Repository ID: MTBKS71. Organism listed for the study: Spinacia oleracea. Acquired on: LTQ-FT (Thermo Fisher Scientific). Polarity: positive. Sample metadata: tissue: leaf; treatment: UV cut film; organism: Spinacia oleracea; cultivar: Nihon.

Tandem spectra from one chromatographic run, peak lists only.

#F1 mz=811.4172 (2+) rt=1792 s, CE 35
1223.434 (50)
1222.471 (177)
1221.436 (178)
1166.494 (85)
1165.489 (222)
1164.443 (328)
1066.328 (120)
1065.377 (129)
995.490 (48)
994.424 (75)
793.478 (157)
792.678 (45)
788.942 (50)
788.053 (272)
737.003 (1000)
736.302 (826)
727.899 (131)
723.492 (86)
722.615 (330)
680.477 (805)
679.721 (594)
671.064 (55)
666.491 (263)
665.767 (231)
308.174 (50)

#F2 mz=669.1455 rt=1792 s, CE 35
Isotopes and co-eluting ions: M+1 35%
347.051 (1000)
331.085 (43)
323.027 (101)
269.072 (54)

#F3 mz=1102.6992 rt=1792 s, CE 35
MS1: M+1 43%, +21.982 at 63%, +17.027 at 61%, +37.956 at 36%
1084.678 (285)
1083.830 (137)
1044.421 (230)
1043.555 (41)
989.529 (46)
893.369 (88)
892.144 (129)
746.337 (47)
745.293 (51)
666.210 (1000)
665.201 (744)
648.275 (266)
647.193 (136)
632.356 (42)
608.426 (90)
607.225 (103)
514.163 (44)
487.245 (55)
486.261 (210)
485.269 (229)
340.288 (40)
339.204 (48)

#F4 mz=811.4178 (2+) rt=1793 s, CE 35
1223.479 (42)
1222.462 (110)
1221.452 (91)
1166.487 (63)
1165.424 (210)
1164.395 (182)
1066.472 (89)
1065.352 (96)
994.410 (48)
793.861 (74)
793.145 (67)
788.935 (44)
788.026 (157)
737.383 (247)
736.593 (1000)
727.629 (44)
723.392 (40)
722.673 (201)
680.972 (157)
680.121 (708)
666.582 (149)
665.869 (126)
308.202 (52)

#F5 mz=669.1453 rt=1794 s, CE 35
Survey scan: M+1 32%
347.103 (1000)
331.134 (49)
323.063 (112)
269.077 (55)

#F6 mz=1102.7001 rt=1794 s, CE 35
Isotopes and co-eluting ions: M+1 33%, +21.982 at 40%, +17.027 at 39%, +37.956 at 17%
1084.682 (230)
1084.077 (131)
1044.434 (193)
893.357 (82)
892.413 (106)
891.253 (42)
666.228 (1000)
665.209 (762)
648.233 (279)
647.247 (213)
638.014 (45)
619.339 (54)
608.287 (63)
607.184 (87)
504.258 (73)
487.275 (64)
486.209 (184)
485.282 (141)
339.324 (60)

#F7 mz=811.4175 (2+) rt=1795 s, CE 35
1223.561 (49)
1222.479 (156)
1221.428 (167)
1166.523 (55)
1165.444 (239)
1164.407 (254)
1066.478 (110)
1065.387 (117)
995.376 (56)
994.320 (101)
793.503 (101)
788.552 (164)
787.785 (114)
736.980 (1000)
736.313 (891)
728.488 (50)
727.622 (131)
723.573 (55)
722.694 (320)
680.422 (840)
679.750 (592)
671.521 (42)
666.916 (80)
666.085 (404)
308.169 (50)

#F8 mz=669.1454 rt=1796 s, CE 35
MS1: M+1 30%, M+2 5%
347.119 (1000)
331.065 (44)
323.074 (116)
313.999 (41)
268.989 (56)

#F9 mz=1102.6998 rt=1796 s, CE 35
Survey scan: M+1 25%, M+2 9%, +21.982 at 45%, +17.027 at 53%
1084.608 (382)
1083.749 (124)
1044.392 (274)
989.487 (65)
971.462 (55)
892.580 (65)
666.331 (1000)
665.245 (902)
648.348 (279)
647.263 (260)
608.160 (95)
607.102 (81)
598.676 (42)
505.134 (66)
504.156 (56)
487.260 (51)
486.258 (188)
485.315 (203)
391.089 (45)
340.205 (40)
339.112 (79)

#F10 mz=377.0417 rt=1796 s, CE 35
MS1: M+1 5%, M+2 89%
309.094 (1000)
308.110 (473)

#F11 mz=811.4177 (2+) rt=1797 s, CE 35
1222.500 (110)
1221.445 (97)
1166.442 (46)
1165.442 (143)
1164.471 (216)
1066.369 (51)
1065.364 (85)
994.345 (49)
793.080 (88)
788.540 (139)
787.762 (69)
737.345 (164)
736.548 (1000)
727.679 (50)
722.978 (167)
722.262 (89)
680.911 (170)
680.010 (649)
666.961 (54)
666.122 (185)

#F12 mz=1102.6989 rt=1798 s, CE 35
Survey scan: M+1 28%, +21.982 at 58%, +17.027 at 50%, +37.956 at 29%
1084.491 (326)
1083.609 (85)
1044.440 (194)
1043.503 (82)
989.410 (60)
971.271 (57)
893.289 (80)
892.331 (53)
891.501 (46)
666.332 (898)
665.264 (1000)
648.321 (268)
647.198 (342)
633.320 (40)
608.279 (90)
607.290 (77)
514.306 (61)
504.153 (64)
486.231 (231)
485.271 (223)
372.199 (43)
339.179 (81)

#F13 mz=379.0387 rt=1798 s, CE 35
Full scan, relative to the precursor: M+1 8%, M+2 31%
310.917 (1000)
309.926 (620)

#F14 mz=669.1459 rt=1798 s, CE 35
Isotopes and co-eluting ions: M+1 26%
347.085 (1000)
331.085 (46)
323.093 (117)
269.167 (50)

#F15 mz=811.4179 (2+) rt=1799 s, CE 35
1222.520 (70)
1221.507 (108)
1166.413 (49)
1165.443 (150)
1164.438 (187)
1066.385 (59)
1065.299 (98)
994.382 (42)
794.029 (49)
793.227 (58)
788.595 (117)
787.778 (73)
737.384 (188)
736.532 (1000)
727.637 (61)
723.042 (120)
722.384 (128)
680.909 (130)
680.022 (650)
666.036 (235)

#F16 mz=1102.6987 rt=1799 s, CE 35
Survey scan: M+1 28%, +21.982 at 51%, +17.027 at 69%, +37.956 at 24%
1084.549 (412)
1083.432 (130)
1044.410 (268)
1043.444 (50)
989.459 (50)
971.434 (62)
893.512 (51)
892.699 (45)
891.706 (48)
874.406 (55)
666.275 (1000)
665.224 (1000)
648.257 (306)
647.210 (277)
608.373 (114)
607.198 (109)
505.225 (50)
504.167 (91)
487.256 (46)
486.280 (315)
485.255 (192)
339.102 (91)

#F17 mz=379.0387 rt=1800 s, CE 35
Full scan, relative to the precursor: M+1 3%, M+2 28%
310.976 (1000)
309.988 (544)

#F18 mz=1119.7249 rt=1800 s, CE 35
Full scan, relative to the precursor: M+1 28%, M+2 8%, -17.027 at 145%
1014.682 (1000)
943.626 (321)
680.985 (381)
667.300 (335)
610.155 (222)

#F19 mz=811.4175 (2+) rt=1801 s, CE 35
1222.556 (102)
1221.511 (89)
1166.531 (52)
1165.488 (213)
1164.464 (155)
1066.403 (97)
1065.397 (61)
995.456 (42)
793.559 (122)
788.842 (55)
788.184 (148)
737.537 (241)
736.696 (1000)
728.389 (45)
727.719 (74)
723.421 (43)
722.697 (167)
681.044 (111)
680.174 (668)
666.480 (166)
665.807 (87)

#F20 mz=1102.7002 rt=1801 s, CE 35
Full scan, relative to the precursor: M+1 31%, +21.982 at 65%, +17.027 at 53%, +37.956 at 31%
1084.617 (494)
1083.529 (138)
1044.281 (359)
1043.174 (56)
971.392 (42)
970.722 (45)
893.254 (108)
892.328 (96)
873.831 (49)
745.422 (45)
666.266 (1000)
665.271 (822)
648.281 (270)
647.351 (236)
608.255 (74)
607.245 (125)
536.132 (49)
504.258 (65)
487.231 (68)
486.256 (193)
485.347 (279)
391.251 (54)
372.186 (75)
357.125 (40)
340.152 (57)
339.134 (111)

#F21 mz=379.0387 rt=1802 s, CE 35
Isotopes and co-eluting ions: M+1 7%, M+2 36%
310.954 (1000)
309.984 (507)

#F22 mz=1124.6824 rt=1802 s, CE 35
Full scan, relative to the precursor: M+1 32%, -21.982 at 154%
1106.554 (279)
1105.545 (138)
1067.633 (55)
1066.556 (1000)
1065.559 (626)
1038.558 (64)
1037.558 (42)
995.586 (87)
994.573 (61)

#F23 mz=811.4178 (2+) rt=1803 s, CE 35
1222.439 (63)
1221.434 (77)
1165.427 (138)
1164.391 (216)
1066.402 (64)
1065.287 (96)
793.605 (63)
788.482 (117)
787.809 (79)
737.472 (218)
736.570 (1000)
727.614 (49)
722.668 (159)
680.454 (397)
679.809 (396)
666.026 (206)

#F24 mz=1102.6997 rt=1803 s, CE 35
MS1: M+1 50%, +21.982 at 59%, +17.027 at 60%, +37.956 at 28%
1084.438 (510)
1044.496 (352)
1043.572 (41)
989.488 (61)
971.177 (60)
893.328 (62)
892.347 (75)
834.295 (40)
745.293 (58)
666.290 (854)
665.228 (1000)
648.328 (254)
647.257 (263)
608.322 (158)
607.259 (97)
535.968 (56)
504.057 (42)
487.192 (70)
486.163 (248)
485.247 (272)
391.280 (50)
340.210 (53)
339.184 (140)

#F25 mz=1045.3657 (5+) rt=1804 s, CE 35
1328.938 (372)
1312.239 (248)
1311.396 (1000)
1302.767 (249)
1283.396 (448)
1282.642 (507)
1273.185 (279)
1243.385 (202)
1206.774 (535)
1189.997 (569)
1187.746 (350)
1141.135 (313)
1140.160 (923)
1138.952 (613)
1091.643 (405)
1090.650 (562)
1018.132 (285)
1017.106 (854)
1014.163 (381)
989.044 (359)
980.986 (692)
947.769 (412)
903.585 (713)
885.993 (300)
831.061 (253)
829.999 (863)
829.217 (438)
801.496 (439)

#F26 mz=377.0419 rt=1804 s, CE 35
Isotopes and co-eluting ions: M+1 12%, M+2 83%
308.926 (1000)
307.934 (695)

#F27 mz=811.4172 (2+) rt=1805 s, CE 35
1222.497 (131)
1221.416 (123)
1166.562 (71)
1165.468 (234)
1164.476 (220)
1066.466 (88)
1065.463 (120)
994.329 (58)
793.784 (48)
793.059 (84)
788.910 (56)
788.089 (213)
737.987 (50)
736.964 (1000)
736.272 (490)
727.905 (125)
723.514 (52)
722.640 (240)
680.435 (725)
679.782 (382)
666.890 (59)
666.128 (327)

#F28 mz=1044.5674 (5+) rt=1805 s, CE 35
1329.079 (297)
1328.153 (286)
1312.204 (298)
1311.354 (777)
1282.775 (979)
1243.225 (604)
1206.750 (722)
1190.025 (252)
1189.375 (359)
1187.886 (1000)
1140.740 (713)
1139.994 (612)
1138.689 (640)
1091.402 (363)
1090.574 (710)
1063.276 (242)
1017.994 (257)
1017.000 (692)
1013.917 (604)
980.954 (698)
904.572 (250)
903.536 (506)
885.794 (725)
866.975 (577)
830.532 (341)
829.769 (753)
805.368 (257)
801.387 (506)

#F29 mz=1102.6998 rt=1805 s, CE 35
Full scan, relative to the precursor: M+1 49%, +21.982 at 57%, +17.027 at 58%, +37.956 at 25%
1084.516 (385)
1083.629 (67)
1044.521 (199)
1043.709 (99)
989.460 (71)
971.366 (56)
893.298 (74)
892.375 (44)
875.201 (67)
666.249 (1000)
665.264 (879)
648.226 (362)
647.209 (218)
608.248 (122)
607.335 (117)
599.231 (46)
536.232 (44)
504.267 (80)
487.299 (57)
486.227 (219)
485.324 (268)
392.121 (59)
372.198 (54)
339.199 (84)

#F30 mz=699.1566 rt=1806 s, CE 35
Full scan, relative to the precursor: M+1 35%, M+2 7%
353.102 (127)
347.078 (1000)
332.152 (44)
331.087 (59)
314.143 (47)
260.014 (95)

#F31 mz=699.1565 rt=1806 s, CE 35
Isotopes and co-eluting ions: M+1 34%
353.029 (129)
347.045 (1000)
331.116 (64)
260.111 (97)

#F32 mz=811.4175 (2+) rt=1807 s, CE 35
1222.523 (82)
1221.457 (99)
1166.372 (41)
1165.491 (160)
1164.465 (201)
1066.433 (48)
1065.359 (97)
994.305 (48)
793.591 (89)
788.044 (156)
737.477 (164)
736.543 (1000)
727.643 (55)
723.013 (132)
722.286 (99)
680.442 (415)
679.758 (395)
666.499 (148)
665.824 (144)
308.255 (42)

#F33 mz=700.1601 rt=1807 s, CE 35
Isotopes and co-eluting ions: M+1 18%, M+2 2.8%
353.043 (150)
348.063 (330)
347.075 (1000)
332.179 (55)
331.099 (55)
314.089 (46)
260.070 (97)

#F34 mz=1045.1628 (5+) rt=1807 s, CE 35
1328.422 (441)
1312.059 (652)
1311.163 (819)
1282.943 (735)
1272.730 (274)
1243.100 (282)
1207.009 (726)
1189.714 (632)
1187.820 (828)
1140.938 (324)
1140.212 (606)
1138.782 (732)
1090.629 (764)
1062.803 (248)
1018.113 (427)
1017.227 (1000)
1014.179 (659)
989.222 (287)
981.210 (503)
947.896 (502)
904.296 (235)
903.575 (580)
886.063 (644)
866.880 (311)
830.075 (539)
829.244 (292)
805.333 (314)
801.700 (291)

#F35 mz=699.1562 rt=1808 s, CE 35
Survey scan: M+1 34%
352.994 (143)
347.103 (1000)
332.076 (43)
331.087 (60)
313.998 (47)
260.113 (88)

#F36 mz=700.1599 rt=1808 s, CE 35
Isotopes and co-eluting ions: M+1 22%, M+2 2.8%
352.953 (137)
348.140 (181)
347.110 (1000)
332.086 (52)
331.052 (67)
314.125 (40)
260.090 (98)

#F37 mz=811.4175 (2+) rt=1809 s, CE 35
1222.492 (96)
1221.531 (112)
1165.490 (135)
1164.484 (238)
1066.413 (67)
1065.351 (107)
994.320 (46)
794.070 (72)
793.200 (97)
788.030 (154)
737.333 (180)
736.560 (1000)
727.698 (54)
722.639 (212)
680.980 (121)
680.044 (750)
666.849 (52)
666.054 (222)

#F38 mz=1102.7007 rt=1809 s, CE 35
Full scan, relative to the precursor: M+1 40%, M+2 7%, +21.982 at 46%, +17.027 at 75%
1084.461 (464)
1044.469 (194)
1043.593 (62)
989.450 (67)
971.341 (66)
893.409 (53)
892.451 (75)
875.331 (53)
835.408 (53)
833.903 (46)
666.195 (1000)
665.174 (740)
648.280 (230)
647.207 (189)
608.281 (111)
607.265 (76)
536.126 (50)
504.112 (55)
487.149 (91)
486.266 (237)
485.258 (229)
391.196 (53)
339.071 (103)

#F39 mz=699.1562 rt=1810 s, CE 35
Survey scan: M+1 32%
353.021 (125)
347.133 (1000)
331.089 (65)
314.160 (41)
260.075 (93)

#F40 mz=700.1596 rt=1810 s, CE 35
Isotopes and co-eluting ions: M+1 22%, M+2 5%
354.095 (54)
352.990 (151)
348.077 (391)
347.062 (1000)
332.073 (66)
331.085 (62)
314.065 (50)
260.099 (94)

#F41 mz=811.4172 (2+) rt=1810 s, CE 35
1222.420 (86)
1221.456 (83)
1166.505 (41)
1165.519 (167)
1164.502 (154)
1066.418 (65)
1065.375 (100)
994.433 (42)
793.910 (66)
793.083 (58)
788.978 (41)
788.128 (164)
737.415 (173)
736.585 (1000)
727.919 (68)
723.006 (113)
722.317 (92)
680.948 (191)
680.107 (677)
666.472 (187)
665.845 (110)

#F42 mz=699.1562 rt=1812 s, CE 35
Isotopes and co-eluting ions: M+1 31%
353.033 (129)
347.058 (1000)
331.074 (59)
314.150 (48)
260.103 (86)

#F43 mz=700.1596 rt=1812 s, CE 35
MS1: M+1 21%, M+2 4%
353.021 (139)
348.108 (258)
347.121 (1000)
332.058 (58)
331.071 (64)
314.068 (44)
260.069 (91)

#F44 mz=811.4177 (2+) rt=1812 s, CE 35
1223.512 (42)
1222.488 (142)
1221.555 (102)
1166.475 (75)
1165.415 (230)
1164.489 (187)
1066.549 (101)
1065.343 (82)
994.664 (56)
793.699 (71)
789.062 (63)
788.186 (207)
737.882 (41)
736.957 (1000)
736.230 (360)
728.013 (59)
723.510 (47)
722.642 (212)
680.982 (175)
680.357 (490)
679.720 (282)
667.096 (49)
666.162 (238)

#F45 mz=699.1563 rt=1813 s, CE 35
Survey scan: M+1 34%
353.087 (142)
347.057 (1000)
331.102 (65)
314.107 (51)
260.045 (87)

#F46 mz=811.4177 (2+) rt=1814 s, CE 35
1222.534 (81)
1221.461 (105)
1165.506 (138)
1164.462 (204)
1066.418 (66)
1065.362 (70)
994.424 (44)
794.004 (55)
793.083 (68)
788.072 (174)
737.386 (120)
736.537 (1000)
727.604 (49)
722.651 (173)
680.919 (130)
679.989 (579)
666.957 (40)
666.092 (231)

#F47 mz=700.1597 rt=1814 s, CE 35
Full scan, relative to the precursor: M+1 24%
353.051 (154)
348.049 (314)
347.071 (1000)
332.113 (52)
331.124 (73)
313.998 (50)
261.115 (40)
260.104 (101)

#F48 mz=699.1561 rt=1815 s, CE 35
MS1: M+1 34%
352.972 (131)
347.137 (1000)
331.068 (58)
314.189 (44)
260.079 (91)

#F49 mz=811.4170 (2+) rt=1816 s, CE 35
1222.446 (103)
1221.352 (93)
1166.536 (45)
1165.464 (157)
1164.515 (157)
1066.335 (60)
1065.365 (102)
995.380 (56)
793.948 (47)
793.142 (56)
788.352 (84)
787.600 (53)
737.467 (195)
736.603 (1000)
728.024 (50)
723.031 (155)
722.345 (54)
680.974 (142)
679.996 (577)
666.951 (72)
666.014 (211)

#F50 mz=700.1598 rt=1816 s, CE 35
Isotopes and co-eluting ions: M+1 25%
353.959 (70)
352.965 (120)
348.154 (602)
347.127 (1000)
332.038 (74)
331.040 (64)
314.032 (49)
261.184 (61)
260.099 (89)

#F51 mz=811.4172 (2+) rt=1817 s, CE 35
1222.567 (97)
1221.448 (115)
1165.496 (133)
1164.480 (184)
1066.352 (64)
1065.304 (76)
793.211 (70)
788.501 (100)
787.699 (68)
737.445 (182)
736.589 (1000)
727.611 (79)
723.047 (124)
722.307 (72)
680.925 (161)
680.065 (658)
666.448 (170)
665.740 (107)
308.332 (41)
